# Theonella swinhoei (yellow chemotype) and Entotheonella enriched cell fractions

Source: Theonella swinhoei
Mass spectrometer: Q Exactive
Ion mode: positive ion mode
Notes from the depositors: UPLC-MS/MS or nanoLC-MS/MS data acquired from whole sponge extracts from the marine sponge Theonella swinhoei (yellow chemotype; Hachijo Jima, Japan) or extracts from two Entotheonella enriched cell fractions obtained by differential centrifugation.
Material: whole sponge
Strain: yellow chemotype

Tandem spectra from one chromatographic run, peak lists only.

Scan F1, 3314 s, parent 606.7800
133.0861:53 157.1223:199 159.1380:47 175.1329:489 176.1360:52 233.1745:135 327.0779:83 352.6787:83 383.1403:218 439.2029:756 440.2061:187 495.2654:999 496.2686:327 551.3296:75

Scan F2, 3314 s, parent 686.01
175.1330:60 440.2040:31 441.2084:37 442.2106:29 446.3838:999 447.3871:363 448.3923:61 495.2665:36 496.2692:70 497.2710:182 498.2744:220 499.2774:38 553.3364:64 554.3375:132

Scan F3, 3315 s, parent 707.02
227.2004:228 233.1745:195 327.0772:52 439.2019:179 440.2057:56 495.2656:999 496.2690:324 551.3286:700 552.3322:250 565.5179:189 566.5212:86 607.3905:221 608.3950:91 663.4522:56

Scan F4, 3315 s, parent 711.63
175.1330:42 236.1490:32 456.3685:27 460.3625:22 472.3995:999 473.4026:364 474.4080:68 495.2653:44 647.4220:100 648.4269:47 682.4263:55 682.9284:52 683.4280:24 711.6321:239

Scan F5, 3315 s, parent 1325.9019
327.0775:38 383.1403:156 384.1433:30 439.2029:532 440.2063:137 495.2656:999 496.2687:302 497.2718:33 551.3286:122 552.3317:47

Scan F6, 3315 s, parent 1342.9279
383.1404:66 439.2029:320 440.2060:80 495.2655:999 496.2687:313 497.2720:38 551.3283:295 552.3315:105 607.3915:45 608.3938:22

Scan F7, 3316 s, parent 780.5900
175.1330:38 184.0734:999 185.0768:55 327.0766:35 383.1395:33 439.2031:83 440.2048:20 495.2657:345 496.2688:103 551.3283:164 552.3312:56 607.3918:44 663.4537:32

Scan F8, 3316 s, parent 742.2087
175.1329:164 184.0734:999 233.1746:64 299.0615:74 439.2034:159 495.2658:613 496.2689:253 551.3286:248 552.3318:125 607.3915:70 647.4221:165 648.4263:75 682.4277:64 682.9283:68

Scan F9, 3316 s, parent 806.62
175.1331:202 184.0734:999 233.1750:80 413.2662:148 414.2703:168 439.2029:170 495.2660:574 496.2694:188 551.3290:224 552.3328:85 685.4332:155 686.4397:307 687.4402:133 735.3807:81

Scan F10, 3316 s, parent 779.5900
175.1331:40 184.0733:999 185.0766:35 327.0778:27 383.1404:27 439.2029:71 495.2656:288 496.2672:54 551.3289:136 552.3348:27 607.3918:36 663.4550:24

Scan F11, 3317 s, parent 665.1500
327.0779:53 383.1402:114 384.1438:29 439.2029:442 440.2062:153 441.2099:29 495.2657:999 496.2688:431 497.2718:92 551.3286:148 552.3314:81 553.3354:21

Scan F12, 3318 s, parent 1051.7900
327.0784:58 383.1408:52 439.2031:206 495.2658:999 496.2692:181 551.3286:638 552.3319:172 607.3914:206 608.3945:92 647.4213:47 663.4571:50 689.9154:42 690.4147:89 690.9164:76

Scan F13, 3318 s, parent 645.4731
135.1169:103 149.0233:94 157.1224:440 159.1375:97 173.1325:415 175.1329:999 227.2006:267 233.1744:379 441.2915:114 479.2307:128 495.2628:146 535.2958:237 591.3700:190 621.4186:108

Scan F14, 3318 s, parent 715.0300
157.1223:432 175.1330:999 227.2005:405 233.1747:532 473.4028:497 474.4091:505 495.2660:215 575.5045:307 647.4222:356 648.4254:276 682.4268:268 682.9287:391 683.4301:228 712.6281:522

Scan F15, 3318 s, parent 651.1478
149.0233:113 157.1224:398 159.1381:94 171.1380:106 175.1330:999 176.1357:89 223.0639:136 225.0427:100 227.2003:141 233.1747:406 251.1850:78 291.2166:106 327.0775:85 495.2643:132

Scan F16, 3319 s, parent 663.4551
57.0708:108 59.0501:56 92.0443:30 327.0779:120 383.1407:397 384.1442:105 439.2032:999 440.2065:284 441.2091:43 495.2659:897 496.2696:286 497.2727:31

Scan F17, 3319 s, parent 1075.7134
383.1405:132 413.2664:57 439.2032:498 440.2065:241 441.2096:86 495.2659:999 496.2690:581 497.2722:262 498.2752:69 551.3286:141 552.3318:115 553.3351:66 685.4352:500 686.4387:247

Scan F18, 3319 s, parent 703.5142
149.0235:174 157.1223:331 168.0786:161 175.1330:999 184.0735:581 227.2008:153 233.1748:428 290.2844:176 297.2572:176 312.3260:210 495.2654:443 551.3289:208 563.5035:311 685.4362:143

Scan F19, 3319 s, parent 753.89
157.1226:92 175.1331:261 184.0733:281 227.2006:188 233.1744:117 439.2027:235 440.2069:77 495.2655:999 496.2684:398 551.3290:473 552.3318:250 607.3925:145 647.4236:163 648.4256:84

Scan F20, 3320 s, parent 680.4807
57.0708:60 59.0500:39 327.0772:24 383.1407:148 384.1438:42 439.2030:547 440.2063:161 441.2106:21 495.2657:999 496.2689:371 497.2726:62 551.3281:75 552.3317:36

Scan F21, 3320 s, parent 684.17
439.2031:116 440.2062:214 441.2092:85 446.3837:119 495.2657:345 496.2689:999 497.2719:484 498.2747:95 551.3285:90 552.3318:411 553.3348:242 554.3386:47 608.3939:96 609.3967:62

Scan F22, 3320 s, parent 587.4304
133.0860:75 149.0235:98 157.1223:482 159.1378:79 175.1330:999 176.1364:78 227.2004:194 228.2044:172 233.1747:341 352.6780:80 409.2748:78 413.2663:166 427.2865:167 495.2666:128

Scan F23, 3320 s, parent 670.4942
149.0235:222 157.1224:374 159.1380:109 175.1330:999 223.0635:175 225.0423:122 227.2005:723 233.1747:462 285.0095:112 299.0618:120 359.0280:130 361.0257:104 446.3840:625 447.3884:193

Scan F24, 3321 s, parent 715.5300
149.0233:197 157.1223:385 168.0784:203 175.1329:999 227.2005:465 233.1746:436 474.4084:210 495.2658:228 575.5033:473 647.4217:197 648.4231:192 682.9275:220 683.4318:192 713.6215:234

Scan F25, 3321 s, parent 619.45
133.0860:104 149.0233:73 157.1224:432 159.1379:91 175.1329:999 176.1364:89 227.2003:153 233.1745:356 291.2152:79 447.2928:90 495.2667:96 505.3340:80 509.2849:88 563.3774:100

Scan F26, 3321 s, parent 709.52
175.1329:38 184.0733:22 472.3996:999 473.4028:233 495.2657:56 496.2694:31 551.3284:27

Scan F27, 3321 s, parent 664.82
327.0773:42 383.1404:103 384.1441:29 439.2031:402 440.2063:134 441.2089:25 495.2657:999 496.2689:393 497.2718:86 551.3286:162 552.3315:77

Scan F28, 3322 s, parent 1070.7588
383.1407:64 439.2031:349 440.2064:97 495.2658:999 496.2689:321 497.2726:38 551.3286:237 552.3321:91 607.3918:29

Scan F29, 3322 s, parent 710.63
175.1329:31 236.1492:26 472.3997:999 473.4030:307 474.3979:38 495.2654:51 496.2694:22 551.3285:23 647.4225:44 682.4262:44 682.9290:28 710.6291:416

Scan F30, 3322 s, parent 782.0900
175.1330:76 184.0735:999 185.0767:70 327.0785:39 383.1406:34 393.2979:42 439.2037:112 440.2060:39 495.2660:459 496.2697:189 497.2748:33 551.3287:225 552.3329:94 607.3931:52

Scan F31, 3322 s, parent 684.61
439.2040:62 440.2073:173 441.2086:162 446.3842:329 447.3877:108 495.2649:162 496.2689:648 497.2726:999 498.2741:202 552.3322:204 553.3354:473 554.3387:108 609.3989:132 684.6151:174

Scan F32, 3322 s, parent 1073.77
327.0775:42 383.1404:54 439.2031:192 440.2064:99 495.2662:999 496.2687:651 497.2715:155 551.3289:668 552.3316:564 553.3345:159 607.3912:221 608.3945:238 609.3975:75 685.4353:353

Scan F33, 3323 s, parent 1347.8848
383.1407:77 439.2033:302 440.2066:321 441.2094:149 446.3839:118 495.2661:759 496.2692:999 497.2722:545 498.2751:131 551.3287:182 552.3319:287 553.3351:172 685.4352:914 686.4385:404

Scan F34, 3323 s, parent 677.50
157.1224:380 159.1378:88 175.1331:999 176.1361:92 184.0734:96 191.1429:281 233.1748:348 259.2415:108 439.2030:152 455.1965:325 495.2654:651 511.2612:748 551.3282:312 567.3241:245

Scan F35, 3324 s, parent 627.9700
175.1329:840 176.1362:95 227.2003:999 228.2038:147 233.1746:460 251.1846:66 291.2160:100 309.2261:89 313.2731:65 355.0694:88 367.2693:68 495.2649:115 513.3484:73 514.3516:72

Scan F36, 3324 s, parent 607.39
133.0862:81 157.1223:276 159.1378:58 175.1330:567 176.1366:68 233.1748:212 327.0779:71 352.6778:76 383.1404:239 384.1440:58 439.2034:751 440.2067:239 495.2658:999 496.2694:324

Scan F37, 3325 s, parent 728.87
157.1223:264 175.1330:641 184.0733:999 233.1747:321 311.2579:658 313.2734:965 495.2659:625 496.2690:327 497.2722:348 498.2751:269 549.4844:241 647.4225:386 689.9149:255 690.4154:330

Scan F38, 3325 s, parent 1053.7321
149.0234:999 150.0267:81 167.0340:71 383.1406:51 439.2031:176 440.2063:58 495.2657:329 496.2693:131 497.2722:21 551.3282:37 552.3317:23

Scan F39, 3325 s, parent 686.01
149.0237:115 175.1331:170 359.0279:278 441.2104:135 442.2129:100 446.3837:999 447.3868:358 495.2680:128 496.2687:155 497.2724:504 498.2746:516 499.2780:124 553.3342:165 554.3389:285

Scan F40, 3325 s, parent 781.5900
175.1331:111 184.0734:999 233.1742:54 327.0770:57 383.1414:64 393.2969:78 439.2037:228 440.2072:62 495.2658:918 496.2692:308 497.2735:58 551.3290:404 552.3325:167 607.3932:99

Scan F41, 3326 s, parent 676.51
149.0234:94 157.1223:428 159.1378:76 175.1329:999 176.1364:95 184.0729:130 191.1430:369 233.1746:398 251.1850:79 291.2163:77 495.2648:134 505.3322:86 509.2449:70 621.4171:76

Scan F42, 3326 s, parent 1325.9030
327.0773:42 383.1405:158 384.1433:28 439.2030:547 440.2061:120 495.2657:999 496.2689:278 497.2720:22 551.3286:128 552.3318:44

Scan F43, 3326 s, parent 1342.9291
383.1403:65 439.2031:334 440.2063:80 495.2658:999 496.2689:301 497.2721:31 551.3287:298 552.3317:105 607.3913:45

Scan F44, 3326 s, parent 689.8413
149.0230:47 157.1222:89 175.1331:262 184.0735:681 227.2006:81 233.1748:102 439.2032:180 495.2660:999 551.3289:435 551.5037:188 607.3913:108 647.4228:186 648.4265:62 687.4412:257

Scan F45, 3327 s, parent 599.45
133.0860:85 149.0235:129 157.1223:436 159.1379:105 175.1330:999 176.1359:105 227.2000:48 233.1749:290 255.2319:123 291.2165:91 311.2943:366 356.3158:89 447.2915:99 495.2660:114

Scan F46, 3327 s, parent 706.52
227.2005:125 233.1746:120 439.2034:160 495.2657:999 496.2690:255 551.3286:684 552.3322:239 563.5034:128 564.5082:74 565.5187:351 566.5227:169 607.3912:230 608.3943:80 663.4487:57

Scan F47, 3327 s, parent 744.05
175.1330:59 184.0734:999 185.0769:31 311.2580:44 313.2734:56 439.2025:44 495.2658:140 496.2693:81 549.4880:31 551.3287:45 552.3332:33 647.4223:45 685.4352:124 686.4398:34

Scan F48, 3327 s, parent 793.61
175.1330:178 184.0733:362 255.2317:111 327.0775:170 383.1404:119 439.2021:357 495.2659:999 496.2689:371 551.3286:486 552.3335:211 607.3902:168 663.4545:195 685.4387:123 735.3826:117

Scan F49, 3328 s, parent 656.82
157.1223:404 159.1384:103 175.1330:999 176.1368:93 227.2006:441 233.1747:406 291.2160:86 309.2786:130 367.2696:75 439.2045:67 447.2931:62 495.2657:88 505.3331:73 551.3318:68

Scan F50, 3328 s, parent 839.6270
117.0914:605 157.1224:196 175.1330:389 227.2006:468 233.1747:153 311.2944:178 439.2032:280 495.2660:999 496.2690:252 530.2238:186 551.3286:439 718.3854:226 719.3881:182 763.3787:196

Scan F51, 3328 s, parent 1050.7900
439.2030:155 495.2659:999 496.2689:332 551.3287:819 552.3319:324 553.3351:50 607.3912:357 608.3943:154 647.4224:72 663.4579:68 689.9147:123 690.4147:225 690.9153:158 691.4161:72

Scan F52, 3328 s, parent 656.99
149.0235:61 157.1223:416 159.1381:92 175.1330:999 176.1365:93 227.2004:382 233.1747:455 234.1785:77 291.2169:94 309.2783:105 367.2681:65 447.2914:74 495.2631:88 621.4203:65

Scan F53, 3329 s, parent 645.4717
149.0235:81 157.1223:430 159.1379:84 173.1322:308 175.1330:999 176.1366:105 227.1999:186 233.1745:355 447.2917:72 479.2339:91 495.2658:139 505.3319:85 535.3000:103 591.3826:110

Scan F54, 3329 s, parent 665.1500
327.0775:52 383.1400:109 384.1434:38 439.2029:425 440.2063:156 441.2100:28 495.2657:999 496.2690:429 497.2718:89 551.3281:144 552.3316:80

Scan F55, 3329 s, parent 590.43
175.1329:999 176.1362:100 227.1998:54 233.1747:447 309.2256:96 327.0772:58 413.2664:185 439.2046:91 441.7056:112 442.2035:97 495.2648:344 496.2693:54 551.3298:133 572.5399:83

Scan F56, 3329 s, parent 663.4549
57.0708:142 59.0500:38 327.0778:127 328.0818:22 383.1405:485 384.1432:112 439.2030:999 440.2062:302 441.2103:43 495.2656:899 496.2693:339 497.2716:56 551.3254:32

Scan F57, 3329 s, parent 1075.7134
383.1405:131 413.2657:88 439.2029:532 440.2063:265 441.2095:100 495.2656:999 496.2689:687 497.2721:340 498.2748:96 551.3284:144 552.3319:126 553.3348:88 685.4348:833 686.4382:398

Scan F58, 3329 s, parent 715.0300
473.4032:258 474.3959:252 495.2648:274 575.5032:999 576.5070:170 647.4208:359 648.4267:281 674.9384:162 682.4269:328 682.9282:579 683.4300:322 692.9482:191 693.4523:167 712.6232:908

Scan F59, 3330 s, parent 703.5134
157.1224:372 168.0786:179 175.1329:999 184.0735:363 227.2006:157 233.1747:442 290.2841:190 297.2578:173 312.3257:178 495.2661:662 551.3282:273 563.5032:578 564.5069:237 685.4341:198

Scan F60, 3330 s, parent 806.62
175.1330:372 184.0734:999 233.1748:161 413.2662:294 414.2695:309 439.2029:315 495.2660:990 496.2696:316 551.3291:444 552.3322:154 647.4212:151 685.4351:330 686.4386:608 687.4413:209

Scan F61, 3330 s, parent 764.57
175.1329:51 184.0734:999 185.0770:65 439.2034:69 495.2657:276 496.2693:101 551.3292:113 552.3326:52 607.3906:35 647.4247:37 664.3179:44 686.4395:37 718.3923:62 719.3950:44

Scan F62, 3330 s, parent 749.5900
175.1329:29 184.0734:999 185.0769:75 439.2027:52 495.2658:188 496.2685:45 551.3290:78 647.4222:71 648.4276:27 662.8810:22 689.9147:62 690.4148:113 690.9155:77 691.4182:41

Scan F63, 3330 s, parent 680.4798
57.0707:65 59.0500:36 327.0770:32 383.1400:124 384.1427:24 439.2030:524 440.2062:170 441.2090:27 495.2656:999 496.2690:388 497.2723:43 551.3293:99 552.3346:45

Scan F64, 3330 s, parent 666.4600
327.0776:36 328.0813:31 383.1405:72 384.1438:89 439.2032:211 440.2063:377 441.2091:73 495.2659:402 496.2691:999 497.2722:239 498.2750:36 551.3284:43 552.3318:171 553.3359:60

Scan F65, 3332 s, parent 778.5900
175.1330:139 184.0734:729 227.2001:92 255.2324:102 327.0769:121 383.1409:100 439.2037:318 440.2087:80 495.2658:999 496.2700:370 551.3292:471 552.3328:144 607.3907:101 663.4584:79

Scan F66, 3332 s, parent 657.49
157.1224:368 159.1380:96 175.1330:999 176.1358:102 227.2005:299 233.1747:449 234.1787:71 251.1858:66 291.2164:105 309.2273:70 309.2791:101 367.2701:81 495.2669:65 563.3755:72

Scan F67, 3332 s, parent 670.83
149.0235:236 149.0448:214 157.1224:436 167.0555:279 175.1329:999 225.0425:351 227.2004:764 233.1746:469 285.0092:263 299.0615:221 359.0281:721 360.0289:583 361.0261:677 446.3834:375

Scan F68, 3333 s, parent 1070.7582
149.0234:21 383.1403:61 439.2030:357 440.2061:93 495.2656:999 496.2688:333 497.2716:42 551.3284:246 552.3320:91 607.3924:27

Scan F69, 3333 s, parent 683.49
327.0774:33 359.0285:73 383.1392:39 439.2029:140 440.2064:209 441.2109:36 495.2657:494 496.2691:999 497.2721:254 498.2750:34 551.3281:154 552.3317:490 553.3350:140 608.3947:89

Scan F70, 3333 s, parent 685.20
225.0428:255 239.0946:224 285.0096:213 359.0280:978 360.0287:348 361.0263:228 440.2072:196 446.3834:428 496.2691:673 497.2717:999 498.2749:374 552.3315:194 553.3355:420 554.3375:216

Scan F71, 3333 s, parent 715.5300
157.1222:384 168.0783:892 175.1328:999 227.2004:442 233.1743:488 236.1496:146 475.3812:145 495.2657:231 575.5023:504 576.5049:188 647.4227:265 648.4222:194 682.9302:172 713.6139:275

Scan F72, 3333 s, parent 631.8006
133.0859:122 149.0233:327 157.1223:404 159.1381:120 175.1329:999 176.1363:87 227.1999:147 228.2037:73 233.1745:468 283.2626:105 291.2177:73 439.2032:58 447.2907:52 495.2653:111

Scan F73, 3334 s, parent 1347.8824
383.1402:78 439.2030:277 440.2063:307 441.2094:132 446.3838:88 495.2657:687 496.2688:921 497.2718:492 498.2747:120 551.3286:169 552.3316:267 553.3348:161 685.4349:999 686.4379:429

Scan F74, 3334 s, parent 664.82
327.0777:40 383.1404:105 384.1437:30 439.2029:440 440.2061:140 441.2086:27 495.2656:999 496.2689:406 497.2717:87 551.3282:164 552.3312:78

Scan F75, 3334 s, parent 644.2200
149.0233:81 157.1224:345 159.1380:92 173.1321:244 175.1328:999 176.1362:109 227.1994:65 233.1747:430 255.2314:87 277.2164:69 291.2153:99 495.2637:104 505.3314:59 621.4180:65

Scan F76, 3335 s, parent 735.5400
175.1329:40 184.0733:999 185.0769:128 186.0775:28 227.2012:20 439.2037:59 495.2655:243 496.2689:74 551.3278:102 552.3309:35 607.3903:26

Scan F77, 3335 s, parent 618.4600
133.0860:106 149.0232:76 157.1222:450 159.1379:91 173.1178:68 175.1329:999 176.1363:102 219.1739:282 227.2001:156 233.1745:379 251.1839:91 309.2264:46 447.2903:63 505.3342:76

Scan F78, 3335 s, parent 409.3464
57.0707:145 69.0707:41 71.0863:145 81.0705:30 83.0862:37 95.0861:40 97.1017:28 109.1016:43 147.1169:62 149.0233:999 150.0266:101 167.0340:45 352.6778:25

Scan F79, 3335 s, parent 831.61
175.1329:187 285.0093:158 299.0613:122 355.0694:119 359.0279:173 439.2032:200 495.2657:999 496.2689:510 551.3285:708 552.3318:427 553.3347:112 607.3910:270 608.3945:191 685.4351:272

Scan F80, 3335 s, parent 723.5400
184.0733:24 383.1402:38 439.2029:234 440.2060:72 495.2656:999 496.2686:355 497.2715:54 551.3283:390 552.3315:167 553.3348:30 607.3906:68 608.3939:34

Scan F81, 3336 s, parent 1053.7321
149.0233:999 150.0267:73 167.0339:79 383.1408:48 439.2029:175 440.2063:59 495.2654:336 496.2689:145 497.2727:23 551.3282:45 552.3322:32

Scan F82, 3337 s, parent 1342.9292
383.1409:61 439.2031:311 440.2060:83 495.2657:999 496.2689:305 497.2726:31 551.3285:289 552.3319:105 607.3912:48

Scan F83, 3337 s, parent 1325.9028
327.0774:38 383.1404:151 384.1437:30 439.2029:527 440.2064:127 495.2656:999 496.2687:309 497.2718:29 551.3281:122 552.3314:47

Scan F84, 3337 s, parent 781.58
175.1328:199 184.0733:727 233.1743:99 383.1412:71 393.2958:135 439.2026:249 440.2073:77 495.2658:999 496.2690:349 497.2751:63 498.3767:73 551.3289:466 552.3316:171 607.3912:127

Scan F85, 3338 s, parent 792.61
175.1331:215 184.0733:448 233.1744:103 255.2316:977 256.2343:170 283.2629:999 284.2661:143 383.1397:129 439.2035:212 495.2664:744 496.2702:264 551.3320:269 552.3301:130 685.4373:214

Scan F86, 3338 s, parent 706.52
157.1221:116 175.1330:302 184.0733:893 227.2004:234 233.1745:92 439.2021:220 495.2654:999 496.2693:248 551.3286:437 552.3327:145 563.5040:112 565.5179:254 566.5223:145 607.3906:110

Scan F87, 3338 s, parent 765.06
175.1330:117 184.0734:999 185.0768:91 233.1749:47 439.2031:85 495.2658:280 496.2692:95 551.3294:119 552.3311:55 607.3926:52 664.3188:54 718.3915:54 719.3948:70 763.3815:44

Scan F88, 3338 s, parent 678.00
439.2032:179 495.2657:999 551.3286:513 607.3903:112

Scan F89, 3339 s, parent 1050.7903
383.1404:59 439.2030:315 440.2061:90 495.2656:999 496.2688:334 497.2724:42 551.3285:255 552.3317:99 607.3901:34

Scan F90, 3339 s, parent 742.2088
157.1224:112 175.1329:307 184.0733:999 223.0631:58 225.0426:61 233.1747:154 299.0612:123 359.0284:74 439.2025:117 495.2655:451 496.2690:177 551.3281:189 552.3317:80 647.4202:108

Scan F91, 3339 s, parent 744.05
157.1224:33 175.1329:77 184.0734:999 233.1744:30 311.2580:74 313.2733:101 439.2025:33 495.2658:95 496.2693:57 549.4875:57 551.3280:36 647.4216:34 685.4352:133 686.4399:38
